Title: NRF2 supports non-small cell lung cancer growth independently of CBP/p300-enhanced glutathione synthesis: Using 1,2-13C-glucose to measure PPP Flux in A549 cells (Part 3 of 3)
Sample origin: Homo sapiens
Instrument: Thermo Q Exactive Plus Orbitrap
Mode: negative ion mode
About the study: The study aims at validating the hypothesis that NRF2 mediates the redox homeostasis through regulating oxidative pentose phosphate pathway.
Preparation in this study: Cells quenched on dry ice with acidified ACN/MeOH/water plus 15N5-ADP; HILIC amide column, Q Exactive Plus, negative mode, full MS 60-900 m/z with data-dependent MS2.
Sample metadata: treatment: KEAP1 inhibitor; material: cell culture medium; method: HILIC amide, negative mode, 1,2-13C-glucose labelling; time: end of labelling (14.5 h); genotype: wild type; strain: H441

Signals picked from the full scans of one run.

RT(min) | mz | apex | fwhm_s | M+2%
0.91 | 529.462 | 2.9e5 | 3 | -
0.91 | 146.907 | 1.4e5 | 3 | -
0.91 | 257.939 | 1.2e5 | 3 | -
0.92 | 695.312 | 1.4e6 | 3 | 7
0.92 | 564.344 | 3.8e5 | 3 | -
0.92 | 192.883 | 1.8e5 | 3 | -
0.92 | 681.297 | 1.8e5 | 3 | -
0.92 | 349.251 | 1.0e5 | 3 | -
0.92 | 678.297 | 9.6e4 | 3 | -
0.92 | 489.395 | 9.5e4 | 2 | -
0.92 | 225.061 | 3.6e5 | 4 | -
0.92 | 359.296 | 1.9e5 | 2 | -
0.92 | 190.883 | 1.8e5 | 3 | -
0.92 | 166.043 | 1.2e5 | 3 | -
0.92 | 519.405 | 1.2e5 | 3 | -
0.92 | 479.374 | 1.0e5 | 2 | -
0.92 | 595.542 | 1.0e5 | 2 | -
0.93 | 106.036 | 1.5e5 | 6 | -
0.93 | 106.074 | 1.5e5 | 1 | -
0.93 | 166.039 | 2.9e5 | 4 | -
0.93 | 527.235 | 1.6e5 | 2 | -
0.93 | 160.051 | 1.3e5 | 2 | -
0.93 | 386.819 | 9.7e4 | 2 | -
0.93 | 213.963 | 9.6e4 | 3 | -
0.94 | 134.893 | 1.0e6 | 5 | -
0.94 | 91.021 | 8.8e5 | 2 | -
0.94 | 311.295 | 5.7e5 | 3 | -
0.94 | 388.155 | 4.5e5 | 3 | -
0.94 | 339.327 | 3.7e5 | 2 | -
0.94 | 248.846 | 3.0e5 | 5 | -
0.94 | 149.008 | 2.3e5 | 5 | -
0.94 | 167.037 | 2.1e5 | 3 | -
0.94 | 351.185 | 1.6e5 | 3 | -
0.94 | 521.083 | 1.5e5 | 4 | -
0.94 | 249.025 | 1.4e5 | 19 | -
0.94 | 117.018 | 1.3e5 | 9 | -
0.94 | 225.080 | 1.1e5 | 4 | -
0.94 | 167.836 | 9.9e4 | 6 | -
0.94 | 120.055 | 1.2e6 | 2 | -
0.94 | 131.035 | 1.1e6 | 2 | -
0.94 | 148.051 | 6.8e5 | 2 | -
0.94 | 147.066 | 6.7e5 | 2 | -
0.94 | 172.062 | 5.4e5 | 2 | -
0.94 | 198.078 | 4.3e5 | 2 | -
0.94 | 96.055 | 4.2e5 | 2 | -
0.94 | 206.162 | 3.5e5 | 3 | -
0.94 | 161.082 | 3.4e5 | 2 | -
0.94 | 108.055 | 3.4e5 | 2 | -
0.94 | 213.089 | 3.3e5 | 1 | -
0.94 | 200.093 | 3.1e5 | 2 | -
0.94 | 177.077 | 3.1e5 | 1 | -
0.94 | 162.066 | 3.0e5 | 2 | -
0.94 | 212.093 | 2.7e5 | 1 | -
0.94 | 185.082 | 2.5e5 | 2 | -
0.94 | 106.004 | 2.3e5 | 2 | -
0.94 | 156.056 | 2.3e5 | 2 | -
0.94 | 174.078 | 2.3e5 | 1 | -
0.94 | 135.066 | 2.2e5 | 1 | -
0.94 | 196.062 | 2.1e5 | 2 | -
0.94 | 121.040 | 2.1e5 | 2 | -
0.94 | 237.089 | 2.0e5 | 2 | -
0.94 | 158.071 | 2.0e5 | 2 | -
0.94 | 155.035 | 2.0e5 | 2 | -
0.94 | 135.055 | 1.7e5 | 2 | -
0.94 | 174.066 | 1.7e5 | 2 | -
0.94 | 343.170 | 1.6e5 | 3 | -
0.94 | 199.073 | 1.6e5 | 2 | -
0.94 | 133.040 | 1.5e5 | 2 | -
0.94 | 188.093 | 1.4e5 | 2 | -
0.94 | 211.073 | 1.4e5 | 4 | -
0.94 | 115.029 | 1.4e5 | 4 | -
0.94 | 235.064 | 1.4e5 | 3 | -
0.94 | 227.105 | 1.4e5 | 2 | -
0.94 | 449.062 | 1.2e5 | 4 | -
0.94 | 264.100 | 1.2e5 | 2 | -
0.94 | 197.082 | 1.0e5 | 1 | -
0.94 | 230.104 | 9.7e4 | 6 | -
0.94 | 381.195 | 1.5e5 | 2 | -
0.95 | 68.994 | 3.1e5 | 3 | -
0.95 | 433.066 | 1.1e5 | 3 | -
0.96 | 329.269 | 2.6e5 | 2 | -
0.96 | 389.076 | 1.7e5 | 3 | -
0.96 | 326.270 | 1.5e5 | 2 | -
0.96 | 91.021 | 1.5e6 | 2 | -
0.96 | 281.249 | 1.4e6 | 2 | 37
0.96 | 379.252 | 1.4e6 | 3 | -
0.96 | 658.517 | 1.4e6 | 2 | 13
0.96 | 241.056 | 1.4e6 | 3 | -
0.96 | 299.026 | 1.2e6 | 2 | -
0.96 | 134.893 | 1.2e6 | 4 | -
0.96 | 92.024 | 1.0e6 | 3 | -
0.96 | 447.064 | 1.0e6 | 3 | -
0.96 | 119.016 | 9.2e5 | 36 | -
0.96 | 371.066 | 9.1e5 | 2 | 19
0.96 | 157.122 | 8.9e5 | 4 | -
0.96 | 219.102 | 8.3e5 | 2 | -
0.96 | 314.077 | 7.8e5 | 4 | -
0.96 | 224.027 | 7.2e5 | 2 | -
0.96 | 242.176 | 7.0e5 | 3 | -
0.96 | 315.075 | 6.7e5 | 3 | -
0.96 | 488.238 | 6.5e5 | 2 | -
0.96 | 631.488 | 6.5e5 | 3 | -
0.96 | 225.025 | 6.3e5 | 2 | -
0.96 | 126.904 | 6.2e5 | 2 | -
0.96 | 365.267 | 5.8e5 | 2 | -
0.96 | 225.007 | 4.3e5 | 2 | -
0.96 | 237.149 | 4.2e5 | 3 | -
0.96 | 104.024 | 3.9e5 | 4 | -
0.96 | 233.154 | 3.9e5 | 3 | -
0.96 | 249.100 | 3.6e5 | 3 | -
0.96 | 186.113 | 3.5e5 | 2 | -
0.96 | 134.046 | 3.5e5 | 11 | -
0.96 | 390.240 | 3.4e5 | 3 | -
0.96 | 108.019 | 3.3e5 | 3 | -
0.96 | 417.322 | 3.0e5 | 3 | -
0.96 | 297.280 | 2.9e5 | 3 | -
0.96 | 507.031 | 2.9e5 | 2 | -
0.96 | 70.816 | 2.2e5 | 2 | -
0.96 | 369.301 | 2.2e5 | 3 | -
0.96 | 154.993 | 2.2e5 | 6 | -
0.96 | 63.808 | 2.1e5 | 3 | -
0.96 | 301.023 | 2.1e5 | 2 | -
0.96 | 323.220 | 2.0e5 | 3 | -
0.96 | 300.026 | 2.0e5 | 4 | -
0.96 | 140.024 | 2.0e5 | 2 | -
0.96 | 301.238 | 2.0e5 | 3 | -
0.96 | 539.504 | 1.9e5 | 2 | -
0.96 | 259.813 | 1.9e5 | 2 | -
0.96 | 261.813 | 1.8e5 | 3 | -
0.96 | 359.047 | 1.7e5 | 3 | -
0.96 | 421.299 | 1.7e5 | 3 | -
0.96 | 508.031 | 1.6e5 | 2 | -
0.96 | 93.000 | 1.5e5 | 5 | -
0.96 | 277.166 | 1.5e5 | 3 | -
0.96 | 375.024 | 1.4e5 | 3 | -
0.96 | 567.536 | 1.3e5 | 1 | -
0.96 | 374.478 | 1.3e5 | 1 | -
0.96 | 167.019 | 1.3e5 | 3 | -
0.96 | 434.558 | 1.3e5 | 2 | -
0.96 | 132.867 | 1.3e5 | 3 | -
0.96 | 99.924 | 1.3e5 | 3 | -
0.96 | 214.073 | 1.2e5 | 3 | -
0.96 | 225.149 | 1.2e5 | 3 | -
0.96 | 327.057 | 1.2e5 | 4 | -
0.96 | 389.291 | 1.2e5 | 3 | -
0.96 | 403.288 | 1.1e5 | 4 | -
0.96 | 74.989 | 1.1e5 | 2 | -
0.96 | 493.183 | 1.1e5 | 4 | -
0.96 | 295.264 | 1.0e5 | 2 | -
0.96 | 176.842 | 1.0e5 | 6 | -
0.96 | 581.049 | 1.0e5 | 4 | -
0.97 | 253.217 | 2.4e5 | 3 | -
0.97 | 118.926 | 2.2e5 | 10 | -
0.97 | 357.014 | 1.6e5 | 3 | -
0.97 | 346.872 | 1.1e5 | 3 | -
0.97 | 393.268 | 1.2e5 | 3 | -
0.97 | 267.233 | 1.1e5 | 4 | -
0.97 | 343.285 | 1.0e5 | 2 | -
0.98 | 630.485 | 1.4e6 | 2 | -
0.98 | 351.221 | 1.4e6 | 3 | -
0.98 | 337.236 | 5.2e5 | 4 | -
0.98 | 240.064 | 3.1e5 | 3 | -
0.98 | 279.233 | 2.3e5 | 2 | -
0.98 | 433.012 | 2.1e5 | 2 | -
0.98 | 392.846 | 1.7e5 | 15 | -
0.98 | 193.090 | 1.5e5 | 3 | -
0.98 | 345.032 | 1.2e5 | 1 | -
0.98 | 348.869 | 1.1e5 | 2 | -
0.98 | 224.032 | 1.1e5 | 3 | -
0.98 | 61.986 | 1.0e5 | 5 | -
0.98 | 298.239 | 9.6e4 | 3 | -
0.98 | 298.046 | 5.4e5 | 3 | -
0.98 | 315.058 | 3.8e5 | 3 | -
0.98 | 299.044 | 3.4e5 | 3 | -
0.98 | 277.144 | 2.9e5 | 3 | -
0.98 | 171.102 | 2.0e5 | 4 | -
0.98 | 315.254 | 1.6e5 | 3 | -
0.98 | 511.473 | 1.4e5 | 2 | -
0.98 | 632.492 | 1.2e5 | 3 | -
0.98 | 124.050 | 1.2e6 | 5 | -
0.98 | 118.040 | 9.3e5 | 2 | -
0.98 | 133.051 | 8.9e5 | 1 | -
0.98 | 159.067 | 7.8e5 | 2 | -
0.98 | 144.056 | 5.0e5 | 2 | -
0.98 | 150.066 | 4.2e5 | 2 | -
0.98 | 138.066 | 4.0e5 | 2 | -
0.98 | 173.082 | 3.5e5 | 1 | -
0.98 | 205.072 | 2.2e5 | 1 | -
0.98 | 161.046 | 1.3e5 | 3 | -
0.98 | 89.013 | 1.2e5 | 7 | -
0.98 | 439.246 | 1.2e5 | 4 | -
0.98 | 160.051 | 1.1e5 | 3 | -
0.98 | 164.046 | 1.1e5 | 3 | -
0.98 | 110.043 | 1.1e5 | 2 | -
0.98 | 173.046 | 1.0e5 | 3 | -
0.98 | 115.050 | 9.4e4 | 2 | -
0.99 | 171.067 | 8.6e5 | 3 | -
0.99 | 157.051 | 8.3e5 | 2 | -
0.99 | 186.078 | 7.4e5 | 3 | -
0.99 | 116.024 | 5.7e5 | 2 | -
